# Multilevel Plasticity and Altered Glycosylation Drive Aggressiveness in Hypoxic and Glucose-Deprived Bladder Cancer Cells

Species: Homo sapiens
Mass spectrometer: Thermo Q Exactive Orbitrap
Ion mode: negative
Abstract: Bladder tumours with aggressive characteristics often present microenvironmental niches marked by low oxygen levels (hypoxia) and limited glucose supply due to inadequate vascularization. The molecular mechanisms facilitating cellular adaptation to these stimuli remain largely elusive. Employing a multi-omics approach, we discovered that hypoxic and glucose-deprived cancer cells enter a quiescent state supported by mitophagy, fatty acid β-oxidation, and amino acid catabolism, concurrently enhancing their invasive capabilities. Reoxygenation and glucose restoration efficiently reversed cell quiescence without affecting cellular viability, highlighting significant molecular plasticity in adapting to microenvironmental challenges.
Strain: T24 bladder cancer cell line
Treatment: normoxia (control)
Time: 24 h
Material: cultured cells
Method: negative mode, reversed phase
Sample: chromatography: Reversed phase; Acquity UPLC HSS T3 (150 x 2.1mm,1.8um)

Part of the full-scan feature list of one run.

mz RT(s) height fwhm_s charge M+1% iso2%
142.951 71 1.3e5 13 - - -
314.737 71 1.1e5 9 - - -
218.896 71 1.0e5 14 - - -
216.890 71 8.8e4 26 - - -
281.856 71 8.7e4 6 - - -
142.875 71 8.7e4 9 - - -
183.887 71 8.5e4 12 - - -
178.904 71 8.1e4 9 - - -
181.938 71 8.0e4 14 - - -
155.867 71 7.9e4 19 - - -
158.892 71 7.8e4 13 - - -
222.886 71 7.3e4 8 - - -
299.851 71 6.9e4 8 - - -
283.836 71 6.5e4 8 - - -
226.918 71 6.5e4 10 - - -
241.893 72 4.0e5 9 - - -
140.953 72 3.5e5 16 - - -
148.949 72 3.1e5 12 - - -
138.906 72 3.0e5 10 - - -
216.899 72 2.2e5 15 - - -
219.863 72 2.1e5 9 - - -
191.868 72 2.0e5 10 - - -
208.837 72 2.0e5 10 - - -
254.854 72 1.6e5 13 - - -
310.859 72 1.6e5 6 - - -
212.939 72 1.5e5 13 - - -
181.917 72 1.5e5 12 - - -
233.861 72 1.4e5 8 - - -
275.881 72 1.3e5 5 - - -
159.854 72 1.2e5 8 - - -
168.875 72 1.1e5 10 - - -
141.912 72 1.0e5 9 - - -
248.888 72 1.0e5 9 - - -
312.740 72 9.9e4 6 - - -
198.888 72 9.7e4 12 - - -
75.008 72 9.1e4 69 - - -
473.918 72 8.4e4 8 - - -
294.872 72 8.1e4 6 - - -
219.846 73 6.6e5 13 - - -
196.894 73 6.1e5 12 - - -
